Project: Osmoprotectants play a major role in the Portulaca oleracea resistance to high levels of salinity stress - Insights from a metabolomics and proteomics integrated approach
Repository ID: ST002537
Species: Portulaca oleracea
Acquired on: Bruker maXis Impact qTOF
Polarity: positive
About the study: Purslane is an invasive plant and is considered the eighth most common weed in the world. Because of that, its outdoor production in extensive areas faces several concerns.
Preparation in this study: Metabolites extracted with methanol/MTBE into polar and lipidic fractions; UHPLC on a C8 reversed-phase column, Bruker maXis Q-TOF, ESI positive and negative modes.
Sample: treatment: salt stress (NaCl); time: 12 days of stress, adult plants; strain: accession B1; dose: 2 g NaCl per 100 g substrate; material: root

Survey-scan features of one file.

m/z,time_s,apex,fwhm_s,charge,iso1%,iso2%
288.9,21,4.2e3,43,-,-,-
922.0,22,1.1e4,33,-,-,-
371.3,23,3.0e3,8,1,34,-
329.2,23,2.6e3,30,1,34,-
622.0,24,1.1e4,7,-,-,-
307.2,24,2.8e3,10,-,-,-
295.3,24,2.8e3,3,-,-,-
294.9,27,4.5e3,7,-,-,-
295.3,28,2.6e3,3,-,-,-
295.3,29,2.7e3,4,-,-,-
414.3,30,2.9e3,47,1,22,-
294.9,32,4.1e3,2,-,-,-
305.1,34,3.6e3,28,-,-,-
371.3,34,2.8e3,8,-,-,-
295.3,35,3.1e3,5,-,-,-
294.9,39,4.0e3,8,-,-,-
371.3,40,2.6e3,3,-,-,-
307.2,43,2.6e3,6,-,-,-
371.3,43,2.6e3,3,-,-,-
413.3,44,8.3e3,45,-,-,-
294.9,46,3.3e3,8,-,-,-
585.4,46,3.2e3,29,-,-,-
429.2,48,6.3e3,44,-,-,-
307.2,49,2.6e3,8,-,-,-
295.0,50,3.4e3,3,-,-,-
305.1,50,3.8e3,18,-,-,-
323.1,51,2.6e3,13,-,-,-
547.4,53,3.0e3,28,-,-,-
318.1,55,1.3e4,3,1,18,-
436.1,55,9.0e3,5,1,28,-
348.1,55,1.6e4,4,1,22,-
316.1,55,7.9e3,3,1,29,-
300.1,55,5.6e3,5,-,-,-
330.1,55,4.0e3,3,1,33,-
498.2,55,2.7e3,4,1,35,-
365.1,56,1.2e5,2,1,14,4
431.1,56,9.4e3,1,1,30,-
433.1,56,6.3e3,2,1,36,-
339.1,56,5.2e3,7,-,-,-
379.1,56,3.0e3,2,1,37,-
329.2,56,2.9e3,9,-,-,-
491.8,56,2.7e3,5,1,32,-
413.3,56,9.1e3,2,1,27,13
301.1,56,3.7e3,2,-,-,-
447.1,56,2.6e3,4,1,39,-
625.3,57,5.5e3,3,1,35,18
647.2,57,5.1e3,3,1,39,-
339.2,57,4.6e3,3,1,26,-
492.2,57,2.9e3,4,1,43,-
663.2,57,2.9e3,4,1,53,-
463.2,57,2.7e3,3,1,31,-
352.1,57,1.7e4,3,1,31,7
381.1,57,1.4e4,4,1,23,26
431.1,57,1.1e4,2,1,26,-
312.1,57,6.9e3,4,1,27,-
433.2,57,5.8e3,2,1,39,-
542.2,57,4.2e3,4,1,37,23
325.1,57,3.7e3,6,-,-,-
286.1,58,4.7e4,9,1,18,-
368.1,58,6.5e3,3,1,39,-
379.1,58,2.7e3,4,-,-,-
382.1,58,2.7e3,4,-,-,-
365.1,58,7.5e4,2,-,-,-
323.1,58,5.3e3,4,1,35,-
353.1,58,4.3e3,3,1,26,-
314.1,59,8.2e3,3,1,24,-
336.1,59,5.1e3,3,1,33,-
357.1,60,2.6e3,4,-,-,-
294.9,67,3.7e3,9,-,-,-
293.2,69,3.4e3,4,-,-,-
318.3,70,4.8e3,4,1,26,-
287.1,70,3.1e3,5,-,-,-
294.9,80,3.3e3,9,-,-,-
371.3,80,2.7e3,6,-,-,-
329.2,81,3.1e3,35,1,21,-
294.9,84,3.8e3,3,-,-,-
307.2,86,2.9e3,4,-,-,-
294.9,90,3.2e3,4,-,-,-
371.3,93,2.7e3,3,-,-,-
288.9,94,4.0e3,82,-,-,-
353.3,95,3.7e3,6,-,-,-
304.3,98,7.9e3,4,1,23,-
286.1,98,4.0e3,6,-,-,-
460.4,98,2.9e3,5,1,26,-
286.1,100,4.5e3,2,-,-,-
622.0,102,8.7e3,46,1,18,-
1222.0,102,6.9e3,2,-,-,-
1522.0,102,4.0e3,2,-,-,-
307.2,104,2.6e3,5,-,-,-
323.1,109,2.7e3,6,1,33,-
381.3,110,3.7e3,3,-,-,-
381.3,112,4.1e3,4,1,29,-
310.3,113,2.6e3,5,1,28,-
286.1,118,2.7e3,5,-,-,-
414.3,120,6.0e3,7,1,20,-
413.3,122,2.1e4,6,-,-,-
429.2,122,1.4e4,7,1,32,17
294.9,122,3.7e3,7,-,-,-
391.3,123,1.5e4,6,1,30,-
371.3,124,3.7e3,9,-,-,-
294.9,126,3.2e3,3,-,-,-
294.9,129,2.7e3,3,-,-,-
712.5,131,6.1e3,6,1,48,-
321.3,132,2.9e3,2,-,-,-
323.1,132,2.6e3,11,-,-,-
376.3,134,7.3e3,6,1,31,12
371.3,134,2.9e3,10,-,-,-
360.3,135,1.9e4,6,1,29,5
294.9,135,2.9e3,4,-,-,-
338.3,135,8.2e4,6,1,23,4
321.3,135,4.8e3,4,1,26,-
323.1,136,3.0e3,9,-,-,-
294.9,137,3.3e3,6,-,-,-
530.5,140,3.3e3,7,1,55,-
852.6,141,4.1e3,6,1,63,18
622.0,142,5.5e3,54,-,-,-
835.5,142,3.2e3,7,1,61,-
309.3,142,2.7e3,4,-,-,-
715.5,143,2.8e3,3,-,-,-
307.2,143,2.7e3,2,-,-,-
688.5,145,4.7e3,7,1,51,-
778.5,146,1.2e4,7,1,54,-
719.5,146,2.9e3,7,1,42,-
714.5,147,1.2e4,8,1,50,16
697.5,147,2.7e3,5,1,42,-
797.5,148,7.0e3,4,-,-,-
585.4,148,5.7e3,121,-,-,-
813.5,149,4.7e3,7,1,52,-
307.2,149,2.6e3,9,-,-,-
395.4,150,2.8e3,7,-,-,-
797.5,150,8.2e3,2,1,52,20
792.6,150,5.8e3,6,1,49,18
415.4,152,3.1e3,4,1,40,-
294.9,153,2.6e3,2,-,-,-
738.5,154,3.2e3,7,1,62,-
465.3,154,2.7e3,6,-,-,-
427.4,154,7.4e3,6,1,35,-
294.9,156,2.7e3,13,-,-,-
598.4,158,9.9e3,7,1,25,8
963.6,158,2.7e3,6,1,77,-
613.4,161,1.5e4,8,1,37,18
1159.8,161,2.7e3,5,1,81,-
597.4,161,2.2e4,8,-,-,-
395.4,161,2.1e4,7,1,36,8
592.5,161,7.1e3,8,1,54,-
599.4,161,2.9e3,4,-,-,-
673.5,162,3.5e3,8,1,47,-
383.4,162,1.9e4,7,1,32,7
601.4,162,1.2e4,8,1,43,23
575.5,162,4.5e3,8,1,47,-
580.5,163,6.6e3,7,1,39,15
585.4,163,1.9e4,8,1,46,10
690.5,164,1.7e4,8,1,43,11
695.5,165,4.4e3,7,1,47,-
305.1,165,5.1e3,127,-,-,-
1195.8,165,2.9e3,7,-,-,-
780.6,166,2.9e4,7,1,50,15
427.4,166,4.6e3,8,1,41,-
1194.8,167,3.5e3,7,-,-,-
311.3,167,2.9e3,5,1,27,-
716.5,170,2.7e3,8,-,-,-
799.5,171,5.8e3,7,1,47,-
447.3,171,3.5e3,227,-,-,-
794.6,171,3.3e3,7,1,69,28
409.4,172,3.1e3,8,-,-,-
397.4,173,3.3e4,4,-,-,-
615.4,174,2.4e4,9,1,39,-
599.4,175,3.9e4,8,1,43,-
594.5,175,1.4e4,8,1,42,14
939.6,175,6.5e3,7,1,58,24
397.4,176,4.0e4,2,1,31,5
1175.9,176,4.4e3,7,1,90,-
617.4,176,3.8e3,9,-,-,-
415.4,177,8.9e3,3,-,-,-
601.4,177,4.2e3,9,-,-,-
934.6,177,4.8e3,8,1,64,-
413.3,178,4.5e3,7,1,37,-
430.4,178,3.0e3,6,-,-,-
429.4,178,6.3e3,3,-,-,-
425.3,179,1.1e4,7,1,32,-
323.1,179,2.9e3,10,-,-,-
415.4,180,1.1e4,4,1,36,-
429.4,181,8.0e3,4,-,-,-
469.4,181,3.5e3,8,1,34,-
597.4,181,3.1e3,8,-,-,-
371.3,181,2.7e3,10,-,-,-
465.3,182,4.8e3,7,1,36,-
714.5,182,3.5e3,8,1,48,-
427.4,183,2.9e4,7,1,36,-
449.3,183,4.9e3,8,1,41,-
784.6,184,4.2e3,2,-,-,-
295.0,184,2.7e3,7,-,-,-
305.1,185,4.2e3,3,-,-,-
294.9,185,3.1e3,7,-,-,-
741.5,185,2.7e3,9,-,-,-
756.6,186,2.9e4,10,1,55,16
740.5,187,4.6e3,8,-,-,-
782.6,190,4.9e4,9,1,51,14
804.6,190,3.4e3,10,1,50,24
744.6,192,2.7e3,10,-,-,-
